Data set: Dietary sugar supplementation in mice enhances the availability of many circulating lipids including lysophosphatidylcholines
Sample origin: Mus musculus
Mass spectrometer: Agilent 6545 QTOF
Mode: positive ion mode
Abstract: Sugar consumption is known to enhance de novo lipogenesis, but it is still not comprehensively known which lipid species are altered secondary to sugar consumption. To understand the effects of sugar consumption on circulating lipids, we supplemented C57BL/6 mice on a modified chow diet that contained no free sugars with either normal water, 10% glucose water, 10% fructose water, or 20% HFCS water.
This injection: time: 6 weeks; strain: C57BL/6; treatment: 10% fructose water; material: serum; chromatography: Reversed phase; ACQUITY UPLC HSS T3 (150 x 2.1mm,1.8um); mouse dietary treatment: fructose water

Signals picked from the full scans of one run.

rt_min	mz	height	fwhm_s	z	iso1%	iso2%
1.97	474.3	1.7e5	7	1	22	3
1.97	267.1	1.6e5	7	1	12	1
1.97	790.4	4.6e4	6	1	40	9
1.97	431.2	3.2e4	9	1	23	5
1.97	281.1	2.2e4	7	1	16	3
1.97	795.3	5.4e3	6	1	48	13
1.98	557.4	3.3e3	11	-	-	-
1.99	249.1	5.7e3	7	-	-	-
2.01	535.3	3.9e3	10	-	-	-
2.07	513.3	4.1e3	11	-	-	-
2.07	469.3	3.9e3	10	-	-	-
2.07	500.4	3.4e3	8	-	-	-
2.08	876.5	7.0e3	9	1	45	14
2.08	491.3	4.5e3	11	1	18	-
2.08	920.6	4.3e3	9	1	47	18
2.09	447.3	3.2e3	9	1	22	-
2.10	832.5	9.4e3	9	-	-	-
2.12	789.5	4.7e3	9	1	29	-
2.14	833.5	4.1e3	9	1	26	10
2.15	744.5	1.3e4	9	-	-	-
2.15	788.5	1.2e4	9	-	-	-
2.15	274.3	3.2e3	7	1	17	-
2.17	745.5	5.1e3	9	1	25	6
2.18	700.4	1.3e4	9	-	-	-
2.20	701.4	5.1e3	8	1	24	-
2.21	656.4	1.1e4	9	1	36	9
2.24	172.2	4.0e3	5	1	14	-
2.25	612.4	8.5e3	9	1	31	9
2.30	568.3	5.5e3	8	1	35	9
2.30	343.3	3.4e3	5	1	23	-
2.31	524.3	3.9e3	7	1	30	-
2.38	226.3	3.4e3	7	1	23	-
2.41	267.1	3.8e3	7	1	22	-
2.44	320.3	3.3e3	9	1	25	-
2.47	488.3	4.0e3	7	1	27	-
2.48	387.2	1.1e4	7	-	-	-
2.48	474.3	6.2e3	8	1	25	8
2.48	237.1	5.8e3	7	1	13	-
2.58	487.4	3.9e3	9	1	35	10
2.59	304.3	4.3e3	9	1	26	-
2.63	177.0	8.6e3	304	-	-	-
2.73	159.0	3.6e3	282	-	-	-
2.74	288.3	4.0e3	6	1	20	-
2.77	456.3	3.3e3	8	1	33	-
2.78	369.2	4.1e3	8	-	-	-
2.82	280.2	6.0e3	7	1	20	-
2.82	219.2	5.3e3	6	1	15	-
2.84	327.1	3.8e3	7	-	-	-
2.93	631.4	3.6e3	11	1	31	-
2.97	587.9	3.4e3	11	1	16	-
2.97	609.9	2.9e3	12	-	-	-
3.01	609.4	4.4e3	11	-	-	-
3.02	587.4	5.2e3	12	1	29	-
3.02	352.9	2.9e3	193	-	-	-
3.03	501.4	6.2e3	8	1	36	9
3.03	565.9	4.1e3	12	-	-	-
3.03	487.4	3.7e3	7	-	-	-
3.07	565.4	6.2e3	12	-	-	-
3.07	542.3	3.4e4	6	1	38	8
3.07	487.4	3.9e3	6	1	41	-
3.07	1068.6	3.0e3	11	1	55	25
3.08	521.3	6.7e3	11	1	23	-
3.09	1024.6	4.7e3	11	-	-	-
3.09	543.8	4.4e3	12	1	15	-
3.09	515.4	3.0e3	10	1	34	-
3.12	521.8	4.4e3	12	1	14	-
3.15	499.8	3.7e3	11	1	11	-
3.16	499.3	5.9e3	11	-	-	-
3.16	537.4	3.0e3	10	1	22	-
3.17	980.6	7.5e3	11	1	55	19
3.19	515.4	3.0e3	10	-	-	-
3.22	936.6	1.1e4	10	1	52	-
3.22	477.3	4.2e3	11	-	-	-
3.24	493.4	2.9e3	10	-	-	-
3.25	892.5	1.6e4	10	1	46	13
3.25	468.3	3.8e3	7	1	28	-
3.27	471.3	2.7e3	10	-	-	-
3.30	518.3	1.1e4	7	1	26	6
3.31	848.5	2.0e4	10	1	38	11
3.37	836.6	2.8e3	10	1	56	14
3.38	804.5	2.0e4	10	1	38	11
3.41	792.6	4.2e3	9	1	40	12
3.43	760.5	1.8e4	10	1	43	10
3.44	568.3	6.9e4	7	1	25	5
3.46	748.5	5.6e3	9	-	-	-
3.51	716.4	1.5e4	10	1	39	10
3.52	704.5	7.0e3	9	1	36	11
3.55	672.4	1.1e4	9	-	-	-
3.57	494.3	3.4e4	8	1	21	4
3.57	673.4	4.0e3	10	-	-	-
3.58	660.5	7.7e3	9	1	34	-
3.62	616.5	7.8e3	4	1	31	-
3.63	628.4	6.5e3	10	1	40	11
3.63	501.4	5.0e3	16	-	-	-
3.64	544.3	7.5e4	7	1	24	4
3.64	515.4	5.9e3	18	1	30	-
3.65	568.3	3.7e5	8	1	31	4
3.65	314.3	4.6e3	9	1	24	-
3.67	617.5	2.8e3	5	-	-	-
3.72	184.1	6.1e3	12	-	-	-
3.72	584.4	4.6e3	10	-	-	-
3.73	520.3	1.1e5	7	1	22	3
3.73	572.4	1.1e4	9	1	29	7
3.77	528.4	1.0e4	4	1	29	-
3.83	526.3	6.0e3	8	1	30	-
3.84	616.2	2.1e4	11	1	40	7
3.89	544.3	6.2e5	8	1	29	4
3.89	484.4	1.1e4	8	1	24	6
3.89	566.3	2.9e3	8	1	37	-
3.96	440.4	1.0e4	8	1	28	5
4.03	520.3	7.8e5	8	1	27	4
4.03	542.3	4.6e3	7	-	-	-
4.04	379.3	2.7e3	8	1	24	-
4.05	396.3	7.5e3	9	-	-	-
4.10	502.3	4.9e3	7	1	8	-
4.10	371.2	4.4e3	7	-	-	-
4.12	335.3	2.9e3	8	1	23	-
4.16	570.4	5.4e3	7	1	35	-
4.29	546.4	8.1e3	8	1	31	6
4.32	854.6	2.8e3	11	1	50	17
4.38	810.6	4.1e3	10	1	48	15
4.41	617.4	3.0e3	12	1	32	-
4.43	529.4	3.6e3	6	1	33	12
4.43	766.5	5.1e3	10	1	41	-
4.50	372.3	3.9e3	9	1	27	-
4.53	496.3	7.8e4	8	1	19	3
4.53	184.1	4.7e3	8	-	-	-
4.54	722.5	6.8e3	9	1	39	10
4.54	595.4	3.3e3	13	1	33	-
4.57	573.4	3.9e3	11	1	26	-
4.60	547.4	1.3e4	8	1	20	4
4.62	546.4	5.6e4	7	-	-	-
4.62	678.5	7.3e3	10	1	37	10
4.62	249.1	4.5e3	9	-	-	-
4.63	576.3	5.6e4	9	1	31	5
4.63	489.2	4.6e4	9	1	26	-
4.63	506.3	1.1e4	9	1	28	-
4.65	369.2	4.5e3	9	1	10	-
4.66	590.3	9.9e3	9	1	34	-
4.67	551.3	3.7e3	12	1	25	-
4.70	634.5	7.7e3	10	1	37	9
4.72	1040.6	3.7e3	10	1	58	23
4.72	529.3	3.2e3	10	-	-	-
4.79	590.4	7.9e3	8	1	30	8
4.80	996.6	4.8e3	11	1	66	23
4.81	512.4	2.9e3	16	-	-	-
4.88	546.4	5.8e3	9	1	30	6
4.90	496.3	5.6e5	4	-	-	-
4.91	952.6	7.2e3	9	1	51	16
4.92	497.3	1.4e5	7	1	12	2
4.92	518.3	4.1e3	7	1	27	-
4.94	184.1	4.1e3	8	-	-	-
4.97	522.4	2.9e4	8	1	24	5
4.98	908.6	7.9e3	10	1	54	17
4.99	502.4	3.7e3	9	1	36	9
4.99	468.4	2.8e3	16	-	-	-
5.06	865.5	3.9e3	11	1	31	8
5.10	864.5	7.3e3	11	-	-	-
5.14	546.4	3.4e3	7	1	33	-
5.16	426.4	2.9e3	8	1	25	-
5.16	454.3	7.2e3	8	1	21	4
5.17	820.5	7.4e3	10	1	52	13
5.17	282.3	5.6e3	17	-	-	-
5.28	776.5	5.8e3	8	1	48	14
5.30	281.2	3.3e3	9	-	-	-
5.37	522.4	3.2e5	8	1	22	3
5.38	732.4	4.1e3	10	1	47	16
5.50	282.3	5.0e3	20	-	-	-
5.50	688.4	2.7e3	10	-	-	-
5.76	282.3	5.9e3	15	-	-	-
5.95	356.4	3.4e3	15	1	29	-
6.22	336.3	6.8e3	9	-	-	-
6.37	590.3	4.0e3	7	-	-	-
6.38	576.3	6.0e3	7	1	30	8
6.39	433.2	2.9e3	7	1	26	-
6.51	352.3	7.1e3	10	1	25	-
6.52	439.4	4.7e3	8	1	28	-
6.71	524.4	8.4e3	8	1	29	-
7.22	524.4	1.0e5	7	1	22	4
7.40	738.4	3.8e4	2	-	-	-
7.44	654.3	2.1e5	6	1	29	4
7.44	724.4	1.0e5	6	1	34	6
7.44	637.3	9.3e4	6	1	29	5
7.44	738.4	4.9e4	4	1	37	6
7.44	659.3	1.7e4	7	1	29	7
7.44	681.3	1.0e4	7	1	32	6
7.44	675.3	3.4e3	8	1	36	15
7.53	482.3	6.2e3	7	-	-	-
7.68	256.3	3.5e3	10	1	21	-
7.99	440.4	2.1e4	3	-	-	-
8.02	440.4	2.3e4	4	1	25	4
8.07	354.3	4.6e3	7	1	28	-
8.08	336.3	3.4e3	6	1	29	-
8.09	441.4	3.8e3	5	-	-	-
8.11	376.3	3.3e3	8	-	-	-
8.24	441.4	2.8e3	9	-	-	-
8.46	689.5	3.3e3	7	1	41	-
8.56	667.5	3.9e3	7	1	29	-
8.62	645.5	4.5e3	6	1	29	-
8.64	646.0	3.2e3	6	1	13	-
8.70	623.5	4.4e3	6	1	27	-
8.70	624.0	2.8e3	7	-	-	-
8.80	601.4	4.0e3	7	1	28	-
8.80	601.9	2.8e3	7	1	13	-
8.88	579.4	4.2e3	7	1	29	-
8.90	579.9	2.7e3	7	-	-	-
8.92	473.4	3.5e3	6	1	35	-
8.96	557.4	4.3e3	6	1	28	-
8.97	557.9	2.9e3	6	1	11	-
9.08	535.4	3.9e3	6	1	25	-
9.17	513.4	3.4e3	6	1	23	-
9.28	491.4	2.9e3	5	-	-	-
9.46	473.4	5.1e3	7	-	-	-
9.48	408.3	2.8e3	7	1	27	-
9.60	832.6	2.9e3	6	1	42	16
9.73	788.6	2.8e3	6	1	45	12
9.87	744.6	2.8e3	5	1	40	-
10.12	791.6	2.7e3	5	1	46	-
10.21	282.3	1.7e4	11	-	-	-
10.21	769.5	3.1e3	6	1	31	-
10.22	199.0	4.3e3	533	-	-	-
10.24	283.3	3.1e3	12	-	-	-
10.24	220.9	3.1e3	349	-	-	-
10.25	284.3	1.5e4	6	1	18	-
10.25	304.3	3.3e3	8	1	23	-
10.29	748.0	3.7e3	6	1	18	-
10.30	747.5	4.2e3	6	1	46	-
10.36	725.5	6.4e3	6	1	38	-
10.37	726.0	4.7e3	6	1	20	-
10.44	703.5	7.8e3	6	1	41	5
10.45	704.0	5.7e3	6	1	17	-
10.53	682.0	6.8e3	6	1	19	-
10.54	681.5	1.0e4	6	1	33	4
10.59	619.6	3.4e3	5	1	48	10
10.60	310.3	3.9e4	7	1	18	2
10.61	660.0	7.3e3	7	-	-	-
10.62	659.5	9.8e3	6	1	34	4
10.62	332.3	3.5e3	5	1	24	-
10.72	637.5	1.1e4	6	1	28	-
10.72	638.0	7.9e3	6	1	12	-
10.79	616.0	8.5e3	6	1	12	-
10.81	615.5	1.1e4	6	1	31	-
10.90	593.9	8.3e3	6	1	11	-
10.91	593.4	1.1e4	6	1	27	-
10.97	310.3	1.1e4	7	-	-	-
11.00	571.4	1.1e4	6	1	28	-
11.00	571.9	7.4e3	6	1	9	-
11.02	468.4	1.8e4	6	1	25	5
11.10	549.4	8.9e3	6	1	23	-
11.10	336.3	7.4e3	6	1	26	-
11.10	549.9	6.6e3	6	1	9	-
11.11	1080.8	2.8e3	6	1	63	22
11.21	1036.8	4.2e3	6	1	48	18
11.22	527.4	7.8e3	6	1	26	-
11.22	527.9	4.5e3	7	-	-	-
11.32	505.4	6.4e3	5	1	23	-
11.32	992.7	5.2e3	5	1	49	17
11.33	505.9	3.6e3	6	1	12	-
11.43	483.4	4.5e3	6	-	-	-
11.44	948.7	6.3e3	6	1	50	15
11.56	904.7	7.1e3	6	1	50	17
11.56	276.3	3.3e3	7	1	23	-
11.70	860.7	8.2e3	5	1	41	-
11.83	371.3	8.5e3	6	-	-	-
11.83	816.6	7.8e3	6	1	42	-
11.83	458.4	3.1e3	6	1	33	-
11.85	393.3	8.2e3	5	1	22	4
11.97	772.6	6.6e3	6	1	40	12
12.11	728.6	6.7e3	6	1	42	11
12.29	684.6	5.4e3	6	1	36	9
12.30	724.4	3.5e3	2	-	-	-
12.30	417.2	2.9e3	6	1	25	-
12.35	645.3	2.7e3	7	1	17	-
12.37	722.4	2.6e5	6	1	37	6
12.37	638.3	1.3e5	5	1	30	5
12.37	621.3	1.2e5	5	1	28	5
12.37	736.4	1.7e4	6	1	39	9
12.37	1263.6	6.2e3	4	1	67	23
12.38	708.4	3.6e5	7	1	42	7
12.38	643.3	5.0e4	7	1	29	-
12.38	665.3	9.5e3	6	1	32	9
12.38	659.3	7.5e3	7	1	31	12
12.38	694.4	3.9e3	6	-	-	-
12.44	640.5	4.3e3	6	1	40	-
12.53	540.4	9.1e3	6	1	33	7
12.63	596.5	3.2e3	6	1	33	11
12.68	282.3	1.1e4	13	-	-	-
12.68	312.3	5.1e4	5	1	17	2
12.69	334.3	1.1e4	4	1	20	3
12.70	304.3	3.6e3	6	1	19	-
12.76	360.3	5.3e4	9	1	19	2
12.77	619.6	3.6e3	10	1	49	20
12.80	675.7	7.7e5	2	-	-	-
12.80	226.2	3.7e3	8	-	-	-
12.81	697.7	1.0e4	9	1	45	11
12.81	678.7	8.5e3	6	-	-	-
12.82	303.3	3.6e3	7	-	-	-
12.83	240.2	3.8e3	7	1	19	-
12.83	156.1	3.7e3	7	1	10	-
12.84	338.3	1.4e6	7	1	23	2
12.84	675.7	8.2e5	4	1	44	9
12.84	321.3	1.7e4	7	1	22	-
12.84	212.2	4.0e3	7	1	16	-
12.84	254.2	3.9e3	7	-	-	-
12.84	382.4	3.8e3	10	1	27	-
12.84	268.3	3.3e3	8	1	19	-
12.85	198.2	3.7e3	7	-	-	-
12.85	170.2	3.4e3	7	1	12	-
12.86	184.2	3.4e3	7	-	-	-
13.21	338.3	3.6e5	6	1	20	2
13.21	675.7	1.4e5	5	1	40	8
13.21	697.7	3.7e3	6	1	42	13
13.22	360.3	9.4e3	6	1	23	4
13.22	321.3	4.5e3	6	1	27	-
13.29	642.4	5.2e3	5	1	35	10
13.30	712.5	3.4e3	6	1	49	13
14.18	822.5	9.0e3	6	1	51	22
14.19	801.6	1.7e4	5	1	49	13
14.59	804.6	3.8e3	5	1	56	-
14.72	606.5	3.7e3	5	1	55	17
14.72	519.4	3.0e3	6	1	35	14
14.72	541.4	2.9e3	6	1	40	-
14.76	876.6	3.1e3	5	1	53	15
14.77	881.5	3.4e3	6	1	50	14
14.77	599.5	3.3e3	5	1	36	14
14.81	340.4	1.3e5	6	1	21	2
14.81	679.7	2.1e4	5	1	42	9
14.82	705.7	7.1e3	5	1	47	11
14.84	366.4	2.9e4	5	1	25	3
14.90	568.5	4.8e3	7	1	37	9
14.93	429.4	4.0e3	7	1	34	-
14.94	522.5	2.8e3	6	1	38	-
14.96	830.6	2.9e3	12	1	56	21
14.96	780.6	4.5e3	8	1	44	-
14.96	740.5	4.2e3	5	1	46	12
14.96	670.5	3.2e3	6	1	50	-
15.17	366.4	5.9e3	6	1	28	-
15.26	780.6	3.4e4	6	1	40	9
15.26	802.5	4.4e3	7	1	47	-
15.27	756.6	1.1e4	13	1	45	11
15.27	806.6	1.1e4	7	1	47	21
15.51	782.6	8.0e3	10	1	44	14
15.51	542.4	3.1e3	6	1	34	15
15.53	502.4	3.0e3	6	1	37	14
15.69	704.6	4.1e3	2	-	-	-
15.70	756.6	7.3e3	10	1	42	13
15.73	725.6	8.7e3	4	1	42	10
15.74	806.6	6.5e5	2	-	-	-
15.75	703.6	4.5e4	5	1	35	7
15.79	828.6	1.0e5	11	1	44	8
15.79	1231.8	4.1e3	8	1	41	-
15.79	829.1	4.0e3	11	1	25	-
15.79	1634.1	4.9e3	7	1	132	-
15.79	1232.3	3.3e3	7	1	26	-
15.80	806.6	1.7e6	7	1	50	14
15.81	1612.1	2.7e4	5	1	98	-
15.88	896.5	4.3e3	13	1	48	15
15.89	844.5	4.7e3	13	1	49	-
15.98	832.6	1.4e5	11	1	48	9
15.98	854.6	2.2e4	7	1	46	12
16.08	729.6	3.5e3	4	1	45	13
16.08	909.5	2.0e4	6	1	41	11
16.09	732.6	4.5e4	5	1	33	7
16.11	782.6	1.6e6	2	-	-	-
16.12	974.7	4.5e3	6	1	54	19
16.12	786.6	3.5e3	2	-	-	-
16.13	904.6	1.4e5	5	1	43	9
16.13	627.5	1.1e5	5	1	37	7
16.13	887.6	7.3e4	5	1	44	9
16.13	804.6	1.2e4	3	-	-	-
16.15	782.6	2.4e6	6	1	48	12
16.15	764.5	4.2e3	7	1	46	26
16.18	1564.1	4.1e4	5	1	100	-
16.19	805.6	1.9e4	3	-	-	-
16.23	804.6	7.1e4	5	1	41	-
16.24	872.5	3.0e3	5	1	52	-
16.25	760.6	5.7e3	3	-	-	-
16.25	820.5	3.1e3	6	1	53	22
16.28	830.6	1.4e4	6	1	46	-
16.29	758.6	6.4e5	2	-	-	-
16.32	808.6	2.7e5	8	1	45	8
16.34	761.6	2.8e4	3	-	-	-
16.34	1540.1	5.7e3	9	1	63	27
16.35	1566.2	6.3e3	5	1	89	-
16.35	700.6	6.0e3	6	1	45	10
16.37	758.6	2.1e6	5	1	45	11
16.37	1516.1	4.7e4	6	1	93	-
16.37	1538.1	6.2e3	7	1	113	-
16.42	1159.8	3.8e3	8	-	-	-
16.42	1160.3	2.7e3	9	-	-	-
16.42	781.1	3.9e3	10	1	25	-
16.44	848.5	4.1e3	13	1	48	-
16.44	796.5	3.9e3	12	1	46	22
16.45	790.6	3.5e3	14	-	-	-
16.48	784.6	1.5e5	3	-	-	-
16.52	784.6	4.7e5	2	-	-	-
16.54	821.6	3.9e3	2	-	-	-
16.57	740.5	9.4e3	4	1	39	11
16.57	820.6	9.3e3	6	-	-	-
16.57	889.6	4.4e3	2	1	33	-
